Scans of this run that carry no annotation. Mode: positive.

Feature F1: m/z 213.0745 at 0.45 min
50-100%:
213.0722
15-50%:
196.0503

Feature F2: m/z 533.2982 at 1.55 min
50-100%:
533.2987	396.1647
0-15%:
489.2066	397.1687	352.1747	337.1518	189.1338	87.0788	73.0631

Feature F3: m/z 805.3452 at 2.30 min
50-100%:
403.1758	371.1494
15-50%:
343.1542	311.1283
0-15%:
805.3412	745.3230	404.1780	375.1808	372.1525	325.1436	315.1596	299.1642	297.1489	285.1490	283.1326	267.1378	265.1222	237.1271

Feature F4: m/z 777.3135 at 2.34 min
50-100%:
357.1344
15-50%:
389.1600
0-15%:
371.1493	361.1653	358.1370	343.1544	329.1386	311.1283	301.1430	283.1330	269.1174

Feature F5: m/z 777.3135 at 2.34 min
50-100%:
357.1340
15-50%:
389.1601	329.1389	311.1282	283.1329	269.1172
0-15%:
371.1486	361.1651	358.1370	343.1544	315.1592	315.1230	301.1433	299.1636	297.1120	285.1486	255.1378	255.1015	251.1066	225.1270	211.1122	209.0961

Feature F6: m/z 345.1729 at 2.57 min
50-100%:
313.1434
15-50%:
345.1696	299.1638	285.1485	239.1429
0-15%:
327.1587	317.1754	314.1478	295.1331	281.1526	271.1689	271.1324	269.1169	267.1379	257.1540	255.1382	249.1273	243.1373	241.1579	225.1270	225.0899	221.1320	211.1479	199.1478	197.1323	157.1008	81.0695

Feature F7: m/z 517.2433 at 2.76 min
50-100%:
249.0885	157.1009	111.0413
15-50%:
179.0831	83.0102
0-15%:
355.1514	327.1565	267.1343	267.0988	250.0916	245.1160	239.1035	180.0856	142.0775	111.0050

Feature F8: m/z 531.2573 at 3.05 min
50-100%:
249.0887	157.1011	125.0575
15-50%:
341.1712	179.0825	83.0097
0-15%:
429.1881	411.2039	369.1650	267.0983	250.0889	249.1493	245.1167	157.1489	111.0045	83.0483	69.0321

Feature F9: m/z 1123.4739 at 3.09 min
50-100%:
517.2042	181.0831
15-50%:
629.2567	417.1517	291.1229	83.0488
0-15%:
569.2344	518.2069	469.1826	369.1298	293.1147	227.0888	159.1010

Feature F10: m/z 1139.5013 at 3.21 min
50-100%:
529.2046
15-50%:
633.2874	531.2112	530.2075
0-15%:
1139.4994	193.0828

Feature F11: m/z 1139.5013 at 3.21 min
50-100%:
529.2043
15-50%:
633.2875	530.2075
0-15%:
632.2754	531.2103	193.0831

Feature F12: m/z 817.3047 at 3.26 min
50-100%:
817.3040	429.1518
15-50%:
385.1625
0-15%:
773.3128	430.1555	367.1507

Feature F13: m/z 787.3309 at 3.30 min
50-100%:
787.3304	443.1681	385.1625
15-50%:
399.1778	341.1726
0-15%:
743.3406	444.1701	386.1661	381.1671

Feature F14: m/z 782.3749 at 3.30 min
50-100%:
271.1696
15-50%:
371.1492	345.1692	317.1749	313.1440	311.1279
0-15%:
403.1746	375.1821	343.1535	325.1446	315.1588	299.1638	297.1494	289.1797	285.1487	283.1339	273.1844	272.1725	271.2494	271.1316	269.1531	267.1387	257.1533	239.1434	211.1479	197.1317

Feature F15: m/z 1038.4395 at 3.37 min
50-100%:
532.2228	531.2194	530.2079	529.2040
0-15%:
533.2260	292.1259	291.1225	195.0992	193.0831	83.0491

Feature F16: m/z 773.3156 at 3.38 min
50-100%:
773.3135
15-50%:
385.1617
0-15%:
750.3194	748.3116	747.3035	746.2949	729.3246	632.2598	631.2553	630.2405	629.2432	432.1522	429.1518	409.1857	407.1702	386.1658	367.1527	341.1728	291.1225	237.0781	209.0802	201.1111	173.1167	171.1009	83.0487

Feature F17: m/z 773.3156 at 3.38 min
50-100%:
385.1623	341.1721
0-15%:
429.1511	386.1655	385.2597	367.1507	297.1836	283.1345	83.0488	57.0695

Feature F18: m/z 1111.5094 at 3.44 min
50-100%:
603.2770	531.2198	195.0993
15-50%:
543.2570	431.1674	291.1225	83.0491
0-15%:
604.2794	532.2220	531.3338	530.2069	503.2259	443.2034	317.1009	313.1057	299.0889	277.1067	255.0990	241.1052	209.1152	195.1675	193.0824	173.1184

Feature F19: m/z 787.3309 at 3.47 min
50-100%:
787.3301	385.1622
15-50%:
443.1676	399.1772
0-15%:
743.3392	386.1665	381.1668	341.1723

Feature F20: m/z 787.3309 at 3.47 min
50-100%:
399.1777	341.1725
15-50%:
385.1621
0-15%:
443.1678	400.1817	381.1671	342.1755	341.2646	339.1557	321.1475	297.1820	295.1646

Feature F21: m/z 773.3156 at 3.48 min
50-100%:
773.3139	429.1519	385.1621
0-15%:
729.3237	430.1545	386.1657	367.1518	341.1725

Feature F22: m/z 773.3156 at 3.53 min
50-100%:
773.3133	429.1519	385.1621
15-50%:
341.1712
0-15%:
729.3259	430.1533	386.1658	385.2541	367.1519

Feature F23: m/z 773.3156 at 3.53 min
50-100%:
385.1626	341.1721
0-15%:
429.1513	386.1657	385.2603	367.1500	342.1749	297.1832

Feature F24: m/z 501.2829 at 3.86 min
50-100%:
357.1659	251.1032
15-50%:
501.2809	401.1570	291.1225	269.1137	83.0493
0-15%:
499.4947	424.2361	402.1593	393.2109	358.1704	292.1256	225.1243	137.0573	133.0642	85.0995

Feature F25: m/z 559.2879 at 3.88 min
50-100%:
327.1565
15-50%:
559.2886	355.1513	249.0882	179.0831	111.0411
0-15%:
507.1084	431.0874	415.1708	358.0683	357.0660	337.1365	328.1617	327.2225	284.0473	283.0466	282.0554	267.1348	267.0995	224.0662	223.0636	157.0981	83.0101

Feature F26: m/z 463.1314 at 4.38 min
50-100%:
281.0512	223.0634
15-50%:
355.0694	207.0322
0-15%:
341.0174	297.0819	282.0516	266.9990	265.0199	224.0634	223.1371	149.0442	73.0463

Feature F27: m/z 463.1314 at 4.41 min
50-100%:
281.0515	223.0637
15-50%:
355.0706	207.0323	149.0452
0-15%:
341.0183	297.0822	282.0522	266.9993	265.0198	224.0644	73.0468

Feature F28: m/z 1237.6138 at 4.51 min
50-100%:
573.2672
15-50%:
687.3345	473.2146	237.1463
0-15%:
627.3138	587.2797	574.2712	527.2607	291.1223	283.1525	83.0489

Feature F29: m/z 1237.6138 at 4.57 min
50-100%:
573.2664
15-50%:
687.3361	237.1453
0-15%:
627.3138	574.2717	573.3812	527.2604	473.2115	291.1206	283.1501	215.0674	83.0485

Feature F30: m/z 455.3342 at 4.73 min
50-100%:
109.1005
15-50%:
252.0946	182.1200	174.9860	165.0879	45.0322
0-15%:
252.1775	252.1457	175.0138	124.9331	109.1393	45.0411

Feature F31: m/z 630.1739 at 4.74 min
50-100%:
281.0509	266.9987	73.0464
15-50%:
355.0695	341.0179	223.0633	207.0316
0-15%:
429.0863	356.0697	324.9859	282.0509	281.1337	265.0178	208.0320	147.0645	73.0883	45.0149

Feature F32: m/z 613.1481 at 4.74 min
50-100%:
371.1000	355.0699	223.0637
15-50%:
429.0890	297.0813	281.0509
0-15%:
595.1360	572.1764	545.2319	503.1078	493.2228	445.1233	430.0877	373.0812	372.1000	356.0671	355.8366	355.4075	355.1397	354.9483	341.0186	319.6902	299.0593	281.1945	257.1077	225.0415	224.0621	223.1534

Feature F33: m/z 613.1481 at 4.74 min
50-100%:
355.0696	281.0504	223.0625
15-50%:
429.0867
0-15%:
515.3625	476.1805	371.0996	356.0630	355.1612	341.0169	297.0817	282.0474	279.7853	266.9987	225.0425	207.0339	83.0492	81.0684	73.0464

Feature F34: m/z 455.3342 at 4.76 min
50-100%:
455.3327
15-50%:
446.9543	295.1919	69.0691
0-15%:
290.0786	159.1307	69.0794

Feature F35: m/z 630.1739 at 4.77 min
50-100%:
371.1006	355.0696	297.0804
15-50%:
595.1350	429.0875	299.0606	281.0504	223.0619
0-15%:
630.1688	613.1395	596.1331	577.1248	447.0957	445.1194	373.0778	372.1072	371.3626	371.1966	356.0693	298.0784	283.0269	241.0724	225.0404	224.0642	73.0478

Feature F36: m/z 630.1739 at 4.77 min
50-100%:
355.0690
15-50%:
429.0880	371.0990	297.0807	281.0504	223.0629
0-15%:
372.1001	356.0682	355.1631	341.0180	266.9985	225.0400	73.0457

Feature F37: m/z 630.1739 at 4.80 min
50-100%:
371.1012	355.0695
15-50%:
595.1362	447.0981	429.0877	297.0824	281.0512	225.0419	223.0627
0-15%:
630.1720	445.1173	373.0826	372.0981	356.0695	355.1650	299.0610	298.0843

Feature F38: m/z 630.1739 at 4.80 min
50-100%:
355.0700
15-50%:
429.0884	371.1010	281.0511	223.0631
0-15%:
445.1192	356.0710	355.1596	341.0170	297.0815	266.9998	225.0411	224.0645	207.0314	73.0458

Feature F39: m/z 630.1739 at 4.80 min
50-100%:
355.0694	341.0175	281.0505	266.9990	207.0313	73.0460
15-50%:
223.0639	147.0648
0-15%:
429.0860	356.0716	339.0386	324.9870	282.0485	281.1140	268.9789	267.9987	265.0209	209.0130	171.0779	149.0437	109.1006	95.0857	73.0884

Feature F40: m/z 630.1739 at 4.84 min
50-100%:
355.0700	281.0504	266.9982	207.0315	73.0461
15-50%:
341.0181	223.0629
0-15%:
566.0906	429.0921	400.9867	356.0707	342.0221	341.1704	324.9844	282.0547	281.2341	270.2817	268.9781	267.9995	267.0597	250.9669	147.0643	133.0839	73.0896

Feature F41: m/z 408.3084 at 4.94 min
50-100%:
250.1765	221.1744	81.0180
15-50%:
406.2924	362.3007	266.1729	187.2249
0-15%:
408.3053	367.1504	362.2034	275.1526	273.1494	250.2560	248.1610	220.1632	206.1489	195.1221	192.1334	186.2209	178.1195	169.0250	150.0902	137.0807	123.0666	122.0567	94.0253

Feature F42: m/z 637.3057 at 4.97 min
50-100%:
637.3057	581.2413
15-50%:
525.1805
0-15%:
582.2441	581.3627	578.1070	393.0847	337.0202	295.1092	253.1420	168.1065	88.0747	57.0684

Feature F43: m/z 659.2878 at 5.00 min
50-100%:
659.2898
15-50%:
46.0643
0-15%:
555.3754	555.3045	403.4384	389.3232	389.2746	389.2481	241.1549	213.1485	209.0851	139.1102	138.0270	111.9373

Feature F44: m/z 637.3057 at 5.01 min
50-100%:
637.3067
0-15%:
634.8535	634.8189	633.6003	621.8690	581.9205	581.2947	581.2456	525.7100	525.4434	525.3221	525.1958	493.3070	477.1393	477.0551	463.2682	453.6566	393.1625	393.0865	342.2685	301.1745	284.0420	193.0855

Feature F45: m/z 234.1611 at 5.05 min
50-100%:
161.0969	160.0882
15-50%:
147.1144	135.1176	134.0735	133.0641	132.0917	110.0733
0-15%:
201.1288	191.2036	163.1089	161.1645	157.0974	148.1377	135.0781	110.0985	83.0464

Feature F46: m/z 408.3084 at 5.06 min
50-100%:
250.1776	221.1758	81.0184
15-50%:
367.1522	362.3047	362.2028	274.1503	266.1728	222.1841	195.1241	187.2254	186.2211	94.0255
0-15%:
323.1597	273.1483	251.1806	248.1613	220.1689	206.1526	192.1366	177.1099	177.0916	164.1040	151.0964	150.0883	122.0566	83.0491	81.0680

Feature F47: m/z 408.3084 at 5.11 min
50-100%:
367.1509	221.1757	186.2214
15-50%:
250.1777	195.1228	192.1344	187.2254	94.0278	81.0182
0-15%:
368.1544	362.3021	362.2043	348.3188	323.1602	273.1429	266.1731	251.0451	205.1931	178.1214	172.1025	171.1013	169.0258	137.0818	133.0845	131.0865	109.0735	108.9234	57.0698

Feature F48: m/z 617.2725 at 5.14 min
50-100%:
617.2700
15-50%:
291.1222	281.1497	83.0491
0-15%:
614.2834	614.1553	614.0516	549.0760	519.7987	517.2686	517.2204	505.3902	492.0694	447.2045	404.4621	359.0648	293.2127	291.2918	291.1792	281.7707	265.1741	251.1987	243.1933	220.9542	186.2187	155.1409	83.0948	82.9496

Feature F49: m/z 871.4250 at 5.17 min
50-100%:
871.4237	385.1623
15-50%:
527.2616	483.2715	465.2606
0-15%:
827.4296	386.1653	341.1724

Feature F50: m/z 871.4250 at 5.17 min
50-100%:
483.2719	341.1725
15-50%:
465.2598	385.1621
0-15%:
829.9787	630.3760	527.2606	484.2763	483.3866	476.1942	466.2656	439.2820	386.1666	383.2425	342.1750	341.2381	339.1556	321.1452	295.1649	71.0475

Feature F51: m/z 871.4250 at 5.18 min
50-100%:
871.4244	385.1613
15-50%:
527.2608	465.2594
0-15%:
837.6002	527.2098	512.3055	483.2732	439.2937	385.7992	385.2339	341.1712

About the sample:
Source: Thapsia garganica
Preparation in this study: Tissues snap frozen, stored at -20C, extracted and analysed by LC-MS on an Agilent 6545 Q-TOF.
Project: Thapsia Chemical Defense
Accession: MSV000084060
